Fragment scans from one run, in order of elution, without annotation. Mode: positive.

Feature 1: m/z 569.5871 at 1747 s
284.2577 -- 48, 285.2409 -- 100, 286.2330 -- 51

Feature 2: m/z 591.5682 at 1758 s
306.2505 -- 59, 307.3530 -- 100, 308.3279 -- 74, 309.3667 -- 7, 321.0888 -- 5, 331.2902 -- 5
387.4617 -- 4, 453.3194 -- 5, 459.5129 -- 5, 461.3239 -- 6, 485.5699 -- 4, 491.5403 -- 5
494.7916 -- 4, 504.2097 -- 7, 506.3953 -- 5, 507.4123 -- 15, 509.1533 -- 13, 510.4004 -- 5
529.8287 -- 4, 531.4209 -- 22, 532.3519 -- 7, 545.2888 -- 5, 548.2816 -- 7, 556.4805 -- 5
573.5527 -- 53, 574.5703 -- 35, 575.5508 -- 8, 591.5753 -- 100

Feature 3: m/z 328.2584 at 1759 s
141.9158 -- 4, 251.0736 -- 21, 252.1200 -- 4, 253.1041 -- 21, 254.0370 -- 5, 283.2403 -- 5
292.1755 -- 4, 310.3442 -- 100, 311.3015 -- 21

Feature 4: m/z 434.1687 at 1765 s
98.9838 -- 37, 123.1170 -- 5, 128.9531 -- 10, 163.0604 -- 14, 237.0790 -- 100, 416.3498 -- 5

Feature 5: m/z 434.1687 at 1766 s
237.0115 -- 20, 320.9821 -- 8, 322.9050 -- 9, 324.9637 -- 5, 385.1078 -- 100, 415.3387 -- 7
416.5108 -- 26, 417.1790 -- 35

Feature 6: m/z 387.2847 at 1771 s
133.9943 -- 1, 329.2577 -- 1, 385.2689 -- 3, 387.2842 -- 100

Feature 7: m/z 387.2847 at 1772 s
149.1709 -- 8, 163.0743 -- 12, 164.9991 -- 16, 177.0268 -- 6, 193.2017 -- 6, 195.0566 -- 6
236.1754 -- 7, 255.1184 -- 11, 264.1882 -- 8, 284.2634 -- 8, 285.1901 -- 13, 287.2115 -- 6
306.2110 -- 11, 324.2320 -- 8, 325.1582 -- 7, 327.2435 -- 9, 328.4037 -- 16, 329.3426 -- 30
330.3695 -- 13, 331.2103 -- 21, 344.3487 -- 12, 355.1641 -- 8, 359.3585 -- 10, 368.4401 -- 26
369.3879 -- 100, 370.3284 -- 21, 371.2250 -- 8, 385.3991 -- 27

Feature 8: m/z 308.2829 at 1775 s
95.0851 -- 39, 139.1586 -- 29, 150.9742 -- 29, 160.9750 -- 33, 164.0867 -- 25, 172.9789 -- 30
273.2572 -- 71, 275.9374 -- 34, 285.0439 -- 35, 290.1766 -- 46, 291.2677 -- 100

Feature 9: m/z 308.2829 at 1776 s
97.0885 -- 4, 109.0979 -- 7, 123.0962 -- 8, 151.1261 -- 6, 167.0589 -- 7, 179.0891 -- 4
192.1465 -- 4, 194.1728 -- 4, 195.1534 -- 13, 198.2311 -- 14, 207.0348 -- 7, 208.1719 -- 4
212.0746 -- 6, 224.0907 -- 5, 237.1134 -- 6, 245.1038 -- 5, 249.2304 -- 8, 251.1536 -- 8
264.0569 -- 5, 266.8863 -- 11, 273.3106 -- 17, 280.2292 -- 8, 290.3049 -- 65, 291.2567 -- 100
292.2014 -- 8

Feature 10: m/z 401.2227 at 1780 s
275.1542 -- 4, 341.3746 -- 5, 345.2268 -- 100, 346.2623 -- 19, 355.3751 -- 5, 365.3609 -- 9
383.3301 -- 36, 384.2404 -- 7

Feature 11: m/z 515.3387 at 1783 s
204.1965 -- 6, 261.8824 -- 7, 347.1396 -- 33, 385.1914 -- 14, 403.2017 -- 53, 441.2536 -- 64
455.4205 -- 6, 459.2659 -- 100

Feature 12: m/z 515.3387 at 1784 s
235.7657 -- 4, 433.1244 -- 4, 441.3586 -- 19, 456.3151 -- 5, 459.2244 -- 100, 471.5245 -- 4
496.8866 -- 6, 497.5266 -- 24, 498.4835 -- 6

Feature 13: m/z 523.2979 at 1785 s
116.9913 -- 12, 193.0423 -- 12, 221.0949 -- 12, 309.1839 -- 10, 325.1666 -- 50, 401.2238 -- 100
463.2753 -- 6, 505.4512 -- 10

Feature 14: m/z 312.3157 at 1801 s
228.1906 -- 4, 277.2787 -- 48, 294.2885 -- 7, 295.2723 -- 100

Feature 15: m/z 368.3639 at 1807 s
95.0854 -- 5, 106.0863 -- 4, 109.1001 -- 5, 123.1162 -- 5, 128.9533 -- 6, 206.9761 -- 4
295.2984 -- 8, 323.3284 -- 8, 327.0783 -- 6, 340.3568 -- 100, 350.3399 -- 8

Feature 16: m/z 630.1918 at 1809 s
157.1475 -- 20, 224.1224 -- 17, 225.0290 -- 14, 307.1293 -- 15, 320.9539 -- 16, 329.1616 -- 14
357.2814 -- 17, 371.1782 -- 40, 372.1420 -- 35, 373.1136 -- 59, 426.4961 -- 13, 447.3211 -- 14
475.0905 -- 20, 543.5776 -- 15, 545.0598 -- 28, 545.9663 -- 13, 548.0114 -- 20, 551.6421 -- 15
567.5153 -- 19, 572.4583 -- 23, 584.7441 -- 19, 586.1144 -- 29, 594.9169 -- 46, 599.2631 -- 18
611.7672 -- 34, 612.5585 -- 58, 613.4730 -- 100, 621.9373 -- 16

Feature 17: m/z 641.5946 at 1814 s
311.1445 -- 20, 333.3088 -- 43, 341.3047 -- 21, 355.3161 -- 16, 360.4395 -- 17, 368.2514 -- 26
369.2055 -- 41, 416.9032 -- 16, 456.3138 -- 22, 467.5548 -- 25, 508.5503 -- 14, 513.4482 -- 46
523.8324 -- 21, 529.2289 -- 23, 531.6776 -- 18, 544.5812 -- 37, 553.5197 -- 18, 556.5609 -- 68
557.3345 -- 30, 560.5619 -- 22, 579.6530 -- 53, 582.4568 -- 100, 583.4310 -- 69, 584.3204 -- 27
597.3449 -- 29, 605.5923 -- 34, 623.3796 -- 76, 624.3890 -- 81

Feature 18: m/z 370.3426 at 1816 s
116.9676 -- 12, 195.0357 -- 100, 268.9492 -- 7, 310.9962 -- 8, 329.0060 -- 10, 352.3570 -- 27

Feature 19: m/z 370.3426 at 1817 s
194.9652 -- 8, 295.1707 -- 11, 311.0800 -- 6, 312.2660 -- 8, 324.3249 -- 8, 325.2492 -- 4
329.0829 -- 27, 342.4027 -- 7, 352.3834 -- 100, 353.3345 -- 26, 355.0252 -- 32

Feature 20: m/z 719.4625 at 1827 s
106.0892 -- 5, 123.8372 -- 6, 135.0795 -- 16, 136.0839 -- 7, 149.0961 -- 8, 150.0979 -- 7
163.1462 -- 7, 173.8619 -- 6, 184.0731 -- 66, 191.1426 -- 100, 192.1459 -- 82, 193.1492 -- 17
232.9405 -- 6, 243.7401 -- 6, 294.8134 -- 6, 321.3059 -- 5, 328.8342 -- 6, 329.2412 -- 7
351.0799 -- 6, 471.6522 -- 6, 560.4899 -- 6, 719.4611 -- 47

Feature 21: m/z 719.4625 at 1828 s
534.3074 -- 5, 635.6277 -- 17, 645.5593 -- 6, 646.4574 -- 15, 702.3561 -- 100

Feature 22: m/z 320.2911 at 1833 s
90.1138 -- 83, 120.1560 -- 87, 190.0046 -- 92, 193.1585 -- 100, 255.0556 -- 81, 302.2796 -- 100

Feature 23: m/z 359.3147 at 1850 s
235.2077 -- 4, 249.2245 -- 5, 313.3516 -- 13, 341.3073 -- 100, 342.2340 -- 7, 359.3116 -- 54

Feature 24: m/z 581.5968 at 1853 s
284.2449 -- 22, 298.2943 -- 100, 469.4795 -- 6, 519.2582 -- 6, 520.5360 -- 5, 523.5190 -- 5
524.3132 -- 4, 525.2506 -- 59, 526.3503 -- 15, 563.4614 -- 26, 564.6506 -- 21, 565.7983 -- 4

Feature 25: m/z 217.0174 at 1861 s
111.0059 -- 7, 114.0378 -- 10, 115.0639 -- 4, 129.0744 -- 6, 129.8734 -- 7, 133.1096 -- 10
155.0458 -- 79, 156.0974 -- 10, 157.1019 -- 91, 158.0583 -- 6, 159.0882 -- 9, 161.1889 -- 5
173.0885 -- 75, 175.0744 -- 6, 189.1826 -- 8, 199.0800 -- 100

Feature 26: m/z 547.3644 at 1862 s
164.9580 -- 6, 242.1148 -- 6, 273.1986 -- 5, 281.2134 -- 4, 313.2706 -- 4, 327.3542 -- 6
350.4111 -- 5, 353.2801 -- 7, 404.4537 -- 4, 407.1536 -- 12, 417.3334 -- 12, 451.1953 -- 4
459.4131 -- 6, 461.4246 -- 5, 484.5770 -- 6, 485.4662 -- 8, 487.3311 -- 18, 489.2699 -- 14
491.3886 -- 6, 501.5008 -- 9, 503.4586 -- 9, 505.4173 -- 9, 528.7899 -- 9, 529.6025 -- 100
530.5502 -- 38

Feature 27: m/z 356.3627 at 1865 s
175.1301 -- 4, 179.1162 -- 6, 217.2746 -- 5, 233.0551 -- 5, 234.2418 -- 6, 240.2870 -- 6
253.2127 -- 9, 268.1424 -- 8, 269.2053 -- 4, 273.2384 -- 6, 282.0444 -- 9, 294.2703 -- 6
295.3624 -- 39, 296.3609 -- 30, 297.3036 -- 10, 300.2307 -- 17, 312.2996 -- 7, 314.0605 -- 5
324.3814 -- 5, 325.2660 -- 4, 338.3323 -- 100

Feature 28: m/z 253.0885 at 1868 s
59.0348 -- 11, 109.1485 -- 6, 121.0616 -- 6, 123.1258 -- 4, 129.0639 -- 4, 137.1178 -- 9
151.1183 -- 4, 155.1895 -- 5, 169.0787 -- 7, 179.1404 -- 6, 192.9875 -- 29, 195.1347 -- 23
207.1827 -- 15, 209.1675 -- 10, 211.0511 -- 44, 217.1394 -- 10, 235.1970 -- 100

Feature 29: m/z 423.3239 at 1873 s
361.0589 -- 6, 363.3388 -- 14, 367.2910 -- 5, 377.4011 -- 5, 378.4428 -- 5, 382.3466 -- 20
387.4341 -- 5, 405.4089 -- 100, 406.4073 -- 17, 414.8327 -- 7

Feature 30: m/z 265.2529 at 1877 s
95.1341 -- 5, 97.0567 -- 4, 109.1083 -- 5, 111.0567 -- 5, 123.1470 -- 5, 135.1513 -- 6
137.1596 -- 6, 149.0542 -- 6, 151.0437 -- 6, 163.1980 -- 5, 177.1912 -- 6, 206.1098 -- 13
247.2575 -- 100, 248.2547 -- 9

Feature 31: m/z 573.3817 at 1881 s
137.0838 -- 6, 227.1241 -- 6, 266.8065 -- 15, 288.9857 -- 8, 297.3612 -- 9, 401.4080 -- 7
426.4670 -- 7, 427.4408 -- 6, 435.5153 -- 7, 450.8456 -- 10, 456.4375 -- 9, 469.1907 -- 9
484.7885 -- 8, 485.5448 -- 8, 503.4149 -- 6, 512.5861 -- 10, 513.3672 -- 23, 514.3862 -- 11
515.3188 -- 18, 520.6647 -- 9, 528.0671 -- 25, 529.3810 -- 12, 531.3712 -- 10, 537.5467 -- 9
538.5747 -- 15, 555.3826 -- 100, 556.6179 -- 25, 565.0861 -- 17

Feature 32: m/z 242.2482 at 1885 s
133.0051 -- 5, 138.0607 -- 7, 140.1233 -- 5, 143.1153 -- 6, 157.1378 -- 6, 159.1744 -- 5
163.1896 -- 9, 166.1001 -- 8, 169.0836 -- 8, 178.2285 -- 7, 180.1659 -- 5, 182.1319 -- 9
183.0929 -- 12, 184.0381 -- 17, 200.1831 -- 10, 201.1673 -- 15, 205.1795 -- 4, 207.1928 -- 6
208.1059 -- 4, 215.2018 -- 6, 224.1365 -- 100, 225.2272 -- 47, 226.0453 -- 7

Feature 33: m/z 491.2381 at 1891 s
184.9856 -- 5, 223.9775 -- 9, 224.9785 -- 100, 379.1930 -- 5, 487.2079 -- 11, 489.2233 -- 36
491.2388 -- 60

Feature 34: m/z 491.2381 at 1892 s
165.0230 -- 5, 185.0154 -- 11, 207.0553 -- 18, 210.0904 -- 9, 263.2692 -- 5, 363.3166 -- 5
379.1495 -- 17, 429.4785 -- 9, 431.3177 -- 14, 433.4269 -- 19, 434.3530 -- 24, 435.4134 -- 75
447.5187 -- 4, 448.3549 -- 4, 455.4102 -- 10, 456.3643 -- 6, 461.0858 -- 5, 471.3430 -- 5
473.4506 -- 100, 474.4212 -- 21, 482.7790 -- 9, 488.3137 -- 5, 489.2844 -- 75

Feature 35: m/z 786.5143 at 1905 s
183.9928 -- 100, 271.2278 -- 9, 400.3492 -- 14, 433.4323 -- 22, 480.7956 -- 11, 481.3989 -- 10
502.0656 -- 17, 503.2565 -- 15, 524.4189 -- 9, 566.4166 -- 10, 616.5251 -- 7, 657.4435 -- 16
701.4895 -- 58, 702.5323 -- 28, 720.3433 -- 12, 726.4834 -- 12, 727.6564 -- 23, 728.5834 -- 11
729.6326 -- 8, 730.6176 -- 9, 741.6405 -- 11, 742.4988 -- 23, 750.6777 -- 10, 764.1077 -- 10
767.8330 -- 7, 768.7874 -- 18, 769.4791 -- 17, 771.7230 -- 7

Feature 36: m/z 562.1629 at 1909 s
194.0937 -- 9, 333.1237 -- 8, 358.2542 -- 7, 361.3543 -- 16, 363.3447 -- 8, 390.1758 -- 11
394.4596 -- 7, 423.3469 -- 9, 433.5154 -- 7, 447.3850 -- 14, 464.4592 -- 8, 475.3626 -- 14
476.7094 -- 11, 477.9164 -- 9, 488.4268 -- 17, 500.5131 -- 7, 501.6755 -- 16, 502.5789 -- 29
505.0887 -- 9, 515.3187 -- 8, 516.4913 -- 55, 517.4465 -- 79, 518.5110 -- 12, 526.5140 -- 11
527.3925 -- 7, 543.4579 -- 50, 544.6215 -- 100, 545.4534 -- 39

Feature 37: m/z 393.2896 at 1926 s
72.0925 -- 7, 113.0404 -- 40, 114.0480 -- 26, 115.1315 -- 5, 148.9447 -- 82, 149.9552 -- 78
151.0558 -- 46, 167.0728 -- 19, 168.0509 -- 18, 168.9911 -- 15, 179.1309 -- 4, 253.2961 -- 5
261.3029 -- 9, 262.2952 -- 12, 263.1960 -- 16, 279.1928 -- 19, 280.1366 -- 87, 281.1567 -- 100
307.7993 -- 5, 333.1782 -- 4, 335.3753 -- 29, 337.3271 -- 7, 351.2293 -- 4, 361.4119 -- 5
375.4206 -- 76, 376.4039 -- 18

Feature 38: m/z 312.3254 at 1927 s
122.8982 -- 5, 152.0801 -- 3, 222.2817 -- 3, 239.1703 -- 23, 240.1789 -- 73, 256.2891 -- 9
257.2289 -- 5, 258.2965 -- 11, 294.2346 -- 9, 295.3201 -- 15, 312.3231 -- 100

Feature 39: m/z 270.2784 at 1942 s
120.9767 -- 4, 150.0694 -- 5, 158.1038 -- 5, 184.9770 -- 10, 189.1591 -- 6, 197.1442 -- 6
206.8597 -- 16, 209.9055 -- 8, 217.1122 -- 8, 224.2100 -- 7, 225.1768 -- 8, 234.2791 -- 4
235.2223 -- 6, 253.2741 -- 100, 254.1976 -- 5

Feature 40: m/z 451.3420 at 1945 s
137.0974 -- 4, 309.1394 -- 5, 333.2079 -- 10, 364.2950 -- 4, 366.0149 -- 6, 367.2197 -- 5
377.3531 -- 12, 390.4062 -- 7, 391.4038 -- 19, 393.2718 -- 7, 395.3182 -- 6, 407.0359 -- 8
408.0323 -- 6, 409.2640 -- 5, 415.3730 -- 9, 421.4066 -- 6, 433.4009 -- 100, 434.3643 -- 32

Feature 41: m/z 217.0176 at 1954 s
111.1190 -- 8, 129.0905 -- 14, 147.0800 -- 7, 155.0112 -- 96, 157.0388 -- 60, 158.0259 -- 11
161.0648 -- 9, 173.0560 -- 83, 175.1043 -- 8, 199.0694 -- 100

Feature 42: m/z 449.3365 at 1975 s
140.0779 -- 5, 263.2143 -- 8, 375.4294 -- 7, 377.3152 -- 5, 389.3555 -- 21, 391.4282 -- 6
393.2567 -- 11, 403.2671 -- 7, 405.4849 -- 8, 431.4490 -- 100, 432.4137 -- 20, 433.2756 -- 6

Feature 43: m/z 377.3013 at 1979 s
95.0852 -- 26, 121.0995 -- 21, 123.1157 -- 22, 128.9532 -- 100, 156.1967 -- 15, 206.9772 -- 26
361.8432 -- 14, 369.3532 -- 14

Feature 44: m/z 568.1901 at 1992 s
371.0630 -- 35, 483.1847 -- 5, 505.7237 -- 5, 507.5683 -- 7, 508.5164 -- 6, 519.1377 -- 100
549.7934 -- 10, 550.6152 -- 11, 551.4612 -- 10

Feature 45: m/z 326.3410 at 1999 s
97.1257 -- 5, 174.9739 -- 4, 214.1057 -- 4, 228.2143 -- 29, 250.9397 -- 35, 256.2867 -- 4
267.2754 -- 100, 282.2520 -- 8, 284.2253 -- 22, 290.3141 -- 9, 291.3495 -- 8, 308.2719 -- 42
309.3017 -- 21

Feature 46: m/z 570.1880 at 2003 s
195.0394 -- 7, 331.3056 -- 5, 371.3366 -- 19, 372.2308 -- 8, 373.1716 -- 27, 416.4428 -- 6
419.7206 -- 7, 420.5108 -- 9, 440.4672 -- 5, 485.2522 -- 23, 506.9631 -- 6, 507.5684 -- 14
509.4892 -- 21, 510.5067 -- 5, 511.4602 -- 26, 512.9133 -- 18, 513.7285 -- 11, 521.1631 -- 100
521.8046 -- 6, 524.6229 -- 13, 525.5946 -- 8, 527.4786 -- 8, 533.5172 -- 6, 534.5339 -- 6
535.4939 -- 9, 551.6559 -- 29, 552.6171 -- 54, 553.4875 -- 89

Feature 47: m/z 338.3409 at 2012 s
247.1672 -- 4, 253.8940 -- 5, 256.2187 -- 26, 257.2500 -- 5, 265.1953 -- 11, 282.2422 -- 100
303.3419 -- 7, 320.2496 -- 17, 321.3863 -- 19

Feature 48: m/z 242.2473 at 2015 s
85.1190 -- 8, 88.0117 -- 7, 96.1222 -- 9, 101.9824 -- 18, 107.9991 -- 4, 116.1366 -- 19
118.0020 -- 6, 126.0361 -- 5, 127.1517 -- 9, 128.1135 -- 17, 131.0905 -- 8, 137.9448 -- 9
168.1750 -- 16, 169.0456 -- 21, 182.1275 -- 26, 183.0125 -- 13, 184.1811 -- 30, 185.1115 -- 11
186.9300 -- 82, 189.1980 -- 14, 195.1747 -- 6, 196.2350 -- 16, 197.1683 -- 7, 201.1735 -- 10
210.1645 -- 5, 225.1982 -- 100

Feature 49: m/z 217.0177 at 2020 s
83.0831 -- 5, 95.0275 -- 4, 114.0097 -- 8, 128.9732 -- 8, 129.9490 -- 6, 154.9501 -- 70
155.9095 -- 8, 157.0769 -- 49, 160.8871 -- 12, 173.0694 -- 89, 189.1462 -- 10, 199.1065 -- 100
200.1165 -- 6

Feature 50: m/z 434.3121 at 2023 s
127.0887 -- 7, 210.9269 -- 9, 230.2488 -- 9, 252.2940 -- 8, 314.2160 -- 9, 320.9743 -- 41
322.9749 -- 97, 323.9811 -- 15, 324.9566 -- 25, 332.2663 -- 8, 349.1313 -- 13, 349.9610 -- 25
353.4014 -- 9, 357.3958 -- 6, 362.3045 -- 8, 365.1290 -- 7, 373.7533 -- 11, 374.3761 -- 23
375.2509 -- 23, 376.4609 -- 48, 377.3189 -- 35, 388.7436 -- 7, 389.6581 -- 25, 391.1327 -- 12
399.2173 -- 14, 402.4852 -- 7, 416.3376 -- 95, 417.3327 -- 100

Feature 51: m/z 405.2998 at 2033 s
71.0109 -- 13, 85.0662 -- 24, 99.1167 -- 11, 113.1053 -- 31, 127.0640 -- 23, 141.1529 -- 20
148.9709 -- 11, 191.0766 -- 7, 195.0186 -- 8, 233.1541 -- 12, 247.1374 -- 14, 261.2306 -- 47
265.1762 -- 20, 275.0311 -- 41, 279.2211 -- 10, 289.1965 -- 13, 293.2022 -- 14, 307.1436 -- 20
318.2261 -- 6, 320.9268 -- 6, 330.4089 -- 6, 335.2795 -- 7, 345.2465 -- 17, 347.2718 -- 8
359.3430 -- 6, 360.7922 -- 11, 387.3669 -- 100, 388.2057 -- 10

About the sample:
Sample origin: Homo sapiens
Mass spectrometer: LTQ Orbitrap Velos
Treatment: MERS-CoV delta4b mutant infection
Time: 24 hours
Material: Calu-3 2B4 cells
Method: lipidomics, positive mode
Dataset: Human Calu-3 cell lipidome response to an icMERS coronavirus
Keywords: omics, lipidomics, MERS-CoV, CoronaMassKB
